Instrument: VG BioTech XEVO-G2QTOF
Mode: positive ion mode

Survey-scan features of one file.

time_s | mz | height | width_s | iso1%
74 | 256.082 | 4.0e2 | 3 | -
74 | 147.027 | 3.6e2 | 4 | -
74 | 205.951 | 3.0e2 | 1 | -
74 | 96.961 | 2.1e2 | 2 | -
74 | 130.049 | 1.7e2 | 6 | -
74 | 130.086 | 1.6e2 | 6 | -
74 | 161.042 | 1.5e2 | 4 | -
75 | 343.913 | 3.0e2 | 3 | -
75 | 186.113 | 2.3e2 | 2 | -
75 | 275.990 | 1.5e2 | 3 | -
75 | 335.983 | 3.2e2 | 2 | -
75 | 379.969 | 1.4e2 | 7 | -
75 | 142.125 | 1.3e2 | 2 | -
75 | 127.037 | 2.5e2 | 5 | -
75 | 245.942 | 2.2e2 | 3 | -
75 | 219.099 | 1.7e2 | 2 | -
76 | 160.060 | 2.7e2 | 4 | -
76 | 198.151 | 1.4e2 | 4 | -
77 | 128.107 | 4.3e2 | 2 | -
78 | 299.937 | 1.3e2 | 7 | -
79 | 142.123 | 3.8e2 | 6 | -
79 | 439.972 | 1.4e2 | 5 | -
81 | 277.031 | 2.9e2 | 12 | -
81 | 215.015 | 2.2e2 | 6 | -
81 | 335.067 | 2.0e2 | 6 | -
81 | 130.046 | 1.6e2 | 4 | -
81 | 133.032 | 1.5e2 | 7 | -
81 | 311.087 | 1.4e2 | 10 | -
81 | 140.006 | 2.9e2 | 8 | -
81 | 143.031 | 2.0e2 | 4 | -
81 | 344.090 | 1.5e2 | 8 | -
81 | 141.007 | 1.3e2 | 14 | -
81 | 264.955 | 1.2e2 | 4 | -
81 | 235.007 | 1.2e2 | 17 | -
82 | 143.952 | 1.7e2 | 8 | -
82 | 284.135 | 1.4e2 | 9 | -
83 | 291.059 | 2.1e2 | 7 | -
83 | 335.077 | 2.1e2 | 4 | -
83 | 158.957 | 2.0e2 | 8 | -
83 | 245.948 | 2.0e2 | 11 | -
83 | 251.069 | 1.8e2 | 6 | -
83 | 340.079 | 1.5e2 | 5 | -
84 | 233.054 | 4.8e2 | 7 | -
85 | 215.021 | 1.5e2 | 15 | -
85 | 158.000 | 1.5e2 | 6 | -
85 | 382.019 | 1.2e2 | 9 | -
86 | 190.108 | 2.1e2 | 6 | -
86 | 158.017 | 1.9e2 | 12 | -
87 | 193.031 | 2.0e2 | 11 | -
87 | 242.986 | 1.5e2 | 4 | -
87 | 181.988 | 1.5e2 | 8 | -
87 | 263.012 | 1.4e2 | 7 | -
89 | 189.036 | 1.6e2 | 6 | -
89 | 250.034 | 1.2e2 | 7 | -
90 | 137.059 | 4.1e2 | 7 | -
90 | 391.985 | 3.1e2 | 7 | -
90 | 154.083 | 2.5e2 | 6 | -
90 | 68.996 | 2.2e2 | 7 | -
90 | 335.981 | 1.9e2 | 5 | -
90 | 440.994 | 1.9e2 | 4 | -
90 | 229.152 | 1.8e2 | 8 | -
90 | 212.002 | 1.6e2 | 9 | -
90 | 245.943 | 1.5e2 | 10 | -
90 | 113.961 | 1.2e2 | 8 | -
90 | 407.025 | 2.9e2 | 7 | -
90 | 391.992 | 1.8e2 | 7 | -
90 | 187.941 | 1.4e2 | 9 | -
90 | 173.963 | 1.3e2 | 7 | -
91 | 440.977 | 2.2e2 | 10 | -
91 | 154.087 | 1.8e2 | 9 | -
91 | 174.074 | 1.4e2 | 9 | -
92 | 148.061 | 3.3e2 | 4 | -
92 | 215.016 | 3.2e2 | 8 | -
92 | 112.011 | 1.8e2 | 3 | -
92 | 131.021 | 1.6e2 | 9 | -
92 | 143.958 | 1.2e2 | 13 | -
92 | 264.960 | 1.2e2 | 14 | -
92 | 187.986 | 2.0e2 | 9 | -
92 | 166.086 | 1.7e2 | 10 | -
92 | 344.922 | 1.3e2 | 10 | -
93 | 344.090 | 3.2e2 | 6 | -
93 | 262.996 | 1.9e2 | 17 | -
93 | 114.052 | 1.8e2 | 9 | -
93 | 394.978 | 1.7e2 | 4 | -
93 | 144.098 | 1.4e2 | 3 | -
94 | 160.107 | 1.5e2 | 4 | -
94 | 97.026 | 1.2e2 | 2 | -
95 | 202.953 | 3.4e2 | 2 | -
95 | 164.073 | 1.5e2 | 4 | -
95 | 335.946 | 3.7e2 | 3 | -
95 | 174.078 | 2.9e2 | 3 | -
95 | 438.976 | 2.0e2 | 3 | -
95 | 143.956 | 1.6e2 | 3 | -
95 | 223.063 | 1.6e2 | 4 | -
95 | 189.037 | 1.5e2 | 3 | -
95 | 234.998 | 1.2e2 | 5 | -
95 | 186.957 | 1.2e2 | 6 | -
95 | 335.976 | 1.2e2 | 3 | -
97 | 188.088 | 1.3e2 | 7 | -
97 | 256.127 | 1.2e2 | 4 | -
